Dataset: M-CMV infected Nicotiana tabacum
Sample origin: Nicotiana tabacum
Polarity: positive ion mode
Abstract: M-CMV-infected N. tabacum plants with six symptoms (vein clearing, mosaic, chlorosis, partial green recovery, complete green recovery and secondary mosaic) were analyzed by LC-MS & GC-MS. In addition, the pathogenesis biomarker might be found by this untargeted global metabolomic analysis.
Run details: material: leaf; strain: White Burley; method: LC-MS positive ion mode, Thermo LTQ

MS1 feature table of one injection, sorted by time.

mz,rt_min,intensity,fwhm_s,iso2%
810.3,5.03,1.8e4,3,-
653.4,5.03,1.5e4,6,-
259.2,5.03,1.4e4,3,-
880.9,5.03,1.2e4,3,-
209.2,5.03,3.5e4,10,-
249.2,5.03,3.2e4,2,-
188.1,5.03,2.6e4,5,-
237.2,5.03,2.0e4,10,-
233.3,5.03,2.0e4,8,-
616.4,5.03,1.3e4,6,-
814.8,5.03,1.2e4,3,-
961.6,5.03,1.2e4,3,-
272.4,5.04,5.6e4,3,-
251.2,5.04,4.1e4,2,-
340.2,5.04,3.3e4,5,-
602.5,5.04,1.4e4,3,-
664.6,5.04,1.4e4,3,-
769.5,5.04,1.4e4,8,-
667.5,5.04,1.3e4,4,-
519.3,5.04,1.1e4,5,-
549.8,5.04,1.1e4,4,-
449.5,5.04,1.1e4,6,-
314.4,5.05,3.2e4,2,-
318.4,5.05,3.1e4,2,-
409.4,5.05,2.8e4,2,-
273.3,5.05,2.2e4,6,-
240.2,5.05,2.0e4,3,-
711.5,5.05,1.8e4,3,-
379.5,5.05,1.7e4,6,-
621.4,5.05,1.7e4,6,-
771.6,5.05,1.5e4,5,-
412.4,5.05,1.4e4,4,-
263.3,5.05,1.2e4,13,-
598.8,5.05,1.1e4,3,-
344.2,5.05,5.9e4,2,-
327.5,5.05,5.6e4,3,-
349.3,5.05,4.9e4,2,-
391.0,5.05,3.5e4,2,-
355.4,5.05,2.8e4,3,-
483.5,5.05,1.7e4,2,-
120.0,5.05,1.7e4,9,-
478.4,5.05,1.5e4,3,-
832.4,5.05,1.2e4,6,-
813.9,5.05,1.2e4,2,-
284.4,5.06,6.1e4,1,-
374.4,5.06,3.6e4,3,-
433.1,5.06,2.7e4,2,-
670.7,5.06,1.3e4,7,-
638.3,5.07,6.0e4,2,-
257.3,5.07,4.9e4,3,-
298.4,5.07,4.3e4,2,-
458.0,5.07,4.2e4,2,-
643.4,5.07,4.0e4,3,-
437.4,5.07,3.8e4,4,-
274.4,5.07,2.5e4,3,-
466.3,5.07,1.7e4,3,-
440.3,5.07,1.6e4,4,-
804.4,5.07,1.4e4,9,-
297.2,5.07,3.6e4,3,-
597.8,5.07,1.7e4,3,-
467.4,5.07,1.3e4,5,-
501.5,5.07,1.2e4,4,-
295.2,5.08,4.4e4,5,-
357.5,5.08,3.0e4,1,-
598.3,5.08,2.2e4,2,-
307.2,5.08,1.7e4,3,-
603.4,5.08,1.5e4,3,-
342.4,5.08,1.5e4,6,-
451.4,5.08,1.3e4,4,-
238.2,5.08,1.2e4,10,-
659.4,5.09,3.3e4,2,-
250.1,5.09,2.3e4,3,-
687.4,5.09,1.8e4,4,-
885.2,5.09,1.6e4,2,-
365.4,5.09,1.6e4,6,-
610.2,5.09,1.4e4,3,-
911.8,5.09,1.3e4,11,-
637.7,5.10,1.6e4,2,-
359.4,5.11,5.2e4,3,-
381.4,5.11,4.1e4,2,-
738.9,5.11,1.7e4,4,-
709.5,5.11,1.6e4,3,-
715.6,5.11,3.6e4,2,-
710.1,5.11,2.2e4,3,-
255.2,5.11,2.0e4,6,-
718.0,5.11,2.0e4,2,-
766.8,5.11,1.4e4,9,-
739.7,5.11,1.3e4,2,-
765.7,5.11,1.3e4,4,-
270.3,5.11,1.2e4,21,-
993.7,5.11,1.2e4,5,-
358.6,5.12,4.3e4,3,-
254.2,5.12,2.9e4,4,-
614.4,5.12,2.6e4,2,-
644.7,5.12,1.9e4,2,-
659.7,5.12,1.6e4,2,-
792.3,5.12,1.5e4,6,-
883.6,5.12,1.3e4,5,-
826.3,5.12,1.2e4,6,-
726.7,5.12,1.2e4,5,-
527.7,5.12,1.2e4,8,-
747.7,5.12,1.2e4,3,-
441.4,5.12,6.8e4,2,-
315.1,5.12,4.7e4,2,-
945.7,5.12,2.2e4,4,-
875.9,5.12,1.4e4,4,-
317.3,5.13,4.3e4,2,-
474.3,5.13,3.6e4,2,-
705.6,5.13,2.9e4,3,-
453.4,5.13,2.5e4,2,-
711.3,5.13,1.8e4,4,-
868.0,5.13,1.7e4,5,-
455.4,5.13,1.7e4,8,-
616.0,5.13,1.6e4,7,-
447.4,5.13,1.4e4,3,-
511.4,5.13,1.3e4,15,-
771.6,5.13,1.2e4,6,-
749.1,5.13,1.2e4,5,-
896.6,5.13,1.1e4,2,-
759.2,5.14,5.9e4,2,-
758.1,5.14,4.5e4,2,-
231.2,5.14,4.5e4,2,-
253.3,5.14,3.9e4,2,-
502.3,5.14,3.9e4,2,-
415.3,5.14,3.5e4,1,-
446.3,5.14,2.9e4,2,-
844.8,5.14,2.4e4,3,-
750.6,5.14,2.2e4,5,-
769.4,5.14,2.0e4,10,-
714.7,5.14,1.4e4,3,-
239.2,5.14,6.5e4,2,-
217.1,5.14,6.3e4,2,-
330.3,5.14,5.3e4,2,-
653.3,5.14,5.0e4,3,-
757.1,5.14,4.7e4,1,-
673.4,5.14,4.4e4,3,-
339.2,5.14,4.0e4,3,-
799.7,5.14,3.2e4,2,-
879.1,5.14,3.2e4,3,-
665.0,5.14,1.8e4,4,-
663.0,5.14,1.7e4,3,-
767.5,5.14,1.6e4,4,-
430.5,5.14,1.5e4,3,-
795.4,5.14,1.2e4,3,-
257.3,5.15,5.4e4,2,-
340.2,5.15,5.1e4,2,-
297.3,5.15,4.3e4,3,-
617.4,5.15,4.2e4,2,-
372.4,5.15,2.7e4,3,-
668.3,5.15,2.7e4,5,-
675.6,5.15,1.5e4,3,-
284.9,5.15,1.3e4,3,-
421.3,5.15,1.3e4,4,-
905.0,5.16,2.7e4,4,-
878.2,5.16,1.8e4,9,-
685.5,5.16,1.6e4,5,-
404.4,5.16,1.1e4,3,-
275.2,5.17,5.9e4,2,-
713.2,5.17,4.5e4,2,-
443.2,5.17,3.5e4,2,-
780.7,5.17,1.9e4,4,-
686.3,5.17,1.6e4,5,-
793.6,5.17,1.3e4,4,-
725.0,5.17,1.2e4,4,-
698.5,5.17,1.2e4,4,-
907.9,5.17,2.2e4,4,-
324.1,5.17,2.0e4,3,-
385.3,5.17,1.2e4,12,-
702.5,5.17,1.2e4,5,-
194.2,5.17,1.1e4,6,-
329.3,5.18,4.0e4,4,-
907.6,5.18,3.4e4,8,-
773.8,5.18,2.4e4,12,-
228.1,5.18,2.4e4,4,-
553.4,5.18,2.0e4,3,-
811.5,5.18,1.3e4,3,-
717.5,5.18,1.2e4,3,-
305.3,5.19,5.7e4,2,-
881.5,5.19,3.4e4,13,-
699.6,5.19,3.1e4,6,-
681.5,5.19,2.5e4,1,-
216.2,5.19,2.4e4,7,-
342.2,5.19,1.9e4,2,-
871.5,5.19,1.3e4,2,-
471.3,5.19,1.2e4,5,-
395.3,5.19,1.2e4,6,-
243.4,5.19,5.5e4,3,-
404.1,5.19,3.8e4,2,-
409.4,5.19,3.7e4,3,-
407.4,5.19,2.9e4,5,-
469.4,5.19,2.1e4,6,-
413.4,5.19,2.0e4,7,-
269.3,5.19,1.8e4,15,-
230.2,5.19,1.7e4,11,-
738.6,5.19,1.5e4,5,-
621.6,5.19,1.4e4,15,-
949.4,5.19,1.1e4,5,-
524.2,5.20,3.6e4,2,-
229.2,5.20,3.4e4,3,-
529.5,5.20,2.9e4,2,-
464.3,5.20,2.7e4,3,-
233.3,5.20,2.6e4,5,-
766.3,5.20,2.5e4,3,-
877.5,5.20,1.3e4,3,-
452.6,5.20,1.1e4,2,-
879.6,5.21,5.9e4,8,-
326.0,5.21,5.7e4,2,-
310.3,5.21,5.5e4,2,-
370.1,5.21,4.3e4,3,-
489.4,5.21,3.1e4,2,-
315.3,5.21,3.1e4,2,-
179.4,5.21,2.1e4,4,-
635.6,5.21,1.9e4,3,-
636.6,5.21,1.4e4,3,-
362.8,5.21,1.4e4,3,-
861.8,5.21,1.4e4,8,-
623.5,5.21,1.3e4,3,-
768.3,5.21,3.1e4,12,-
265.2,5.21,3.1e4,2,-
260.2,5.21,2.4e4,3,-
368.5,5.21,2.2e4,2,-
401.5,5.21,1.3e4,7,-
261.3,5.21,1.3e4,15,-
349.4,5.22,2.6e4,2,-
457.4,5.22,2.0e4,4,-
853.6,5.22,2.0e4,8,-
267.3,5.22,1.9e4,13,-
320.3,5.22,1.6e4,9,-
351.4,5.22,1.5e4,3,-
794.7,5.22,1.5e4,9,-
667.1,5.22,1.3e4,5,-
789.2,5.22,1.2e4,4,-
456.7,5.22,1.2e4,3,-
381.3,5.22,1.2e4,13,-
478.3,5.22,1.1e4,3,-
350.4,5.22,1.1e4,8,-
727.1,5.23,6.7e4,2,-
483.6,5.23,1.5e4,5,-
721.3,5.23,1.2e4,5,-
321.4,5.24,3.0e4,6,-
766.0,5.24,2.2e4,7,-
771.5,5.24,1.8e4,7,-
357.3,5.24,1.4e4,7,-
414.5,5.24,1.2e4,7,-
643.6,5.24,1.2e4,2,-
904.2,5.24,4.8e4,18,-
344.5,5.24,4.7e4,1,-
397.2,5.24,3.5e4,2,-
375.4,5.24,3.3e4,2,-
991.6,5.24,3.2e4,2,-
355.3,5.24,2.9e4,2,-
363.3,5.24,2.7e4,2,-
857.6,5.24,2.5e4,2,-
451.4,5.24,2.2e4,3,-
379.3,5.24,2.1e4,4,-
993.5,5.24,1.8e4,2,-
405.5,5.24,1.8e4,2,-
396.6,5.24,1.7e4,2,-
485.3,5.24,1.7e4,9,-
382.3,5.24,1.7e4,2,-
398.3,5.24,1.7e4,2,-
533.5,5.24,1.2e4,3,-
903.5,5.25,2.7e4,5,-
383.3,5.25,2.5e4,3,-
331.3,5.25,2.3e4,6,-
374.2,5.25,2.2e4,4,-
342.2,5.25,1.8e4,5,-
860.7,5.25,1.6e4,14,-
782.0,5.25,1.1e4,4,-
262.2,5.26,1.8e4,7,-
964.6,5.26,1.4e4,4,-
380.4,5.26,1.3e4,7,-
294.1,5.26,4.9e4,3,-
729.5,5.26,4.6e4,3,-
906.2,5.26,3.3e4,10,-
339.5,5.26,3.2e4,6,-
299.3,5.26,2.9e4,2,-
724.2,5.26,2.3e4,2,-
277.3,5.26,2.2e4,3,-
774.8,5.26,1.7e4,14,-
826.6,5.26,1.6e4,4,-
698.5,5.26,1.6e4,4,-
852.0,5.26,1.3e4,5,-
697.4,5.27,2.1e4,3,-
384.2,5.27,2.1e4,4,-
478.2,5.27,2.0e4,2,-
84.0,5.27,1.6e4,10,-
930.2,5.27,1.5e4,18,-
368.4,5.27,1.3e4,4,-
672.6,5.28,2.1e4,3,-
673.6,5.28,1.7e4,2,-
856.3,5.28,1.2e4,8,-
338.4,5.29,5.4e4,7,-
882.7,5.29,1.8e4,3,-
491.6,5.29,1.4e4,6,-
718.1,5.29,1.2e4,6,-
925.8,5.29,1.2e4,3,-
790.1,5.29,1.2e4,12,-
901.1,5.29,1.9e4,3,-
739.4,5.29,1.2e4,9,-
642.8,5.30,3.4e4,3,-
122.9,5.30,3.1e4,16,-
705.8,5.30,3.1e4,2,-
910.8,5.30,2.3e4,13,-
766.4,5.30,2.0e4,4,-
918.5,5.30,1.6e4,2,-
256.1,5.30,1.6e4,2,-
743.6,5.31,2.4e4,2,-
193.1,5.31,1.7e4,10,-
977.6,5.31,1.1e4,9,-
327.3,5.32,3.7e4,4,-
854.2,5.32,2.7e4,9,-
312.3,5.32,1.6e4,3,-
619.4,5.32,1.4e4,3,-
850.0,5.32,1.1e4,4,-
964.9,5.32,2.0e4,5,-
828.3,5.32,1.3e4,6,-
613.5,5.33,2.2e4,2,-
612.6,5.33,2.0e4,3,-
406.2,5.33,1.7e4,3,-
912.7,5.33,1.7e4,6,-
483.5,5.33,1.4e4,3,-
858.5,5.33,1.3e4,8,-
642.0,5.33,1.3e4,8,-
660.7,5.33,1.2e4,4,-
440.8,5.34,2.6e4,4,-
313.3,5.34,1.8e4,3,-
627.6,5.34,1.4e4,7,-
149.0,5.34,1.4e4,4,-
238.2,5.34,1.4e4,3,-
920.9,5.34,1.3e4,9,-
820.5,5.34,1.2e4,7,-
767.9,5.34,1.1e4,4,-
293.3,5.34,5.3e4,4,-
329.4,5.34,5.3e4,2,-
905.7,5.34,4.2e4,7,-
878.8,5.34,2.9e4,2,-
854.6,5.34,2.0e4,4,-
862.9,5.34,2.0e4,4,-
351.5,5.34,1.6e4,2,-
523.9,5.34,1.6e4,2,-
914.5,5.34,1.5e4,4,-
673.9,5.34,1.4e4,5,-
565.0,5.34,1.3e4,3,-
623.5,5.34,1.2e4,4,-
903.5,5.35,3.0e4,5,-
554.8,5.35,2.4e4,1,-
766.0,5.35,2.3e4,5,-
339.4,5.35,2.0e4,6,-
961.3,5.35,1.7e4,10,-
776.1,5.35,1.6e4,2,-
347.5,5.35,1.5e4,5,-
668.5,5.35,1.4e4,4,-
445.3,5.35,1.4e4,5,-
831.6,5.35,1.1e4,8,-
791.2,5.35,1.1e4,3,-
587.2,5.35,1.1e4,3,-
421.5,5.36,4.0e4,2,-
415.5,5.36,1.3e4,4,-
626.5,5.36,1.3e4,5,-
901.9,5.36,1.2e4,8,-
880.4,5.37,6.8e4,4,-
200.3,5.37,4.6e4,2,-
276.2,5.37,2.5e4,4,-
882.1,5.37,2.1e4,8,-
195.2,5.37,1.2e4,5,-
627.2,5.37,1.2e4,5,-
913.7,5.37,1.2e4,4,-
838.3,5.37,1.1e4,5,-
550.9,5.37,5.5e4,1,-
885.1,5.37,2.7e4,7,-
905.1,5.37,2.7e4,5,-
924.8,5.37,1.2e4,5,-
852.7,5.37,1.2e4,3,-
243.3,5.37,1.2e4,13,-
818.9,5.37,1.2e4,5,-
793.8,5.37,1.2e4,5,-
94.2,5.38,1.6e4,6,-
264.2,5.38,1.6e4,2,-
857.6,5.38,1.4e4,4,-
825.9,5.38,1.2e4,9,-
965.8,5.39,6.8e4,7,-
311.3,5.39,3.3e4,2,-
369.3,5.39,3.3e4,2,-
395.4,5.39,2.0e4,7,-
835.0,5.39,1.4e4,2,-
387.2,5.39,1.4e4,3,-
320.3,5.39,1.4e4,6,-
219.1,5.39,1.4e4,3,-
245.2,5.39,1.4e4,11,-
832.8,5.39,1.2e4,6,-
310.3,5.40,5.5e4,2,-
767.2,5.40,5.3e4,2,-
230.2,5.40,2.3e4,4,-
315.4,5.40,2.0e4,5,-
386.3,5.40,2.0e4,3,-
275.4,5.40,1.9e4,4,-
486.2,5.40,1.8e4,3,-
737.6,5.40,1.4e4,6,-
983.7,5.40,1.4e4,3,-
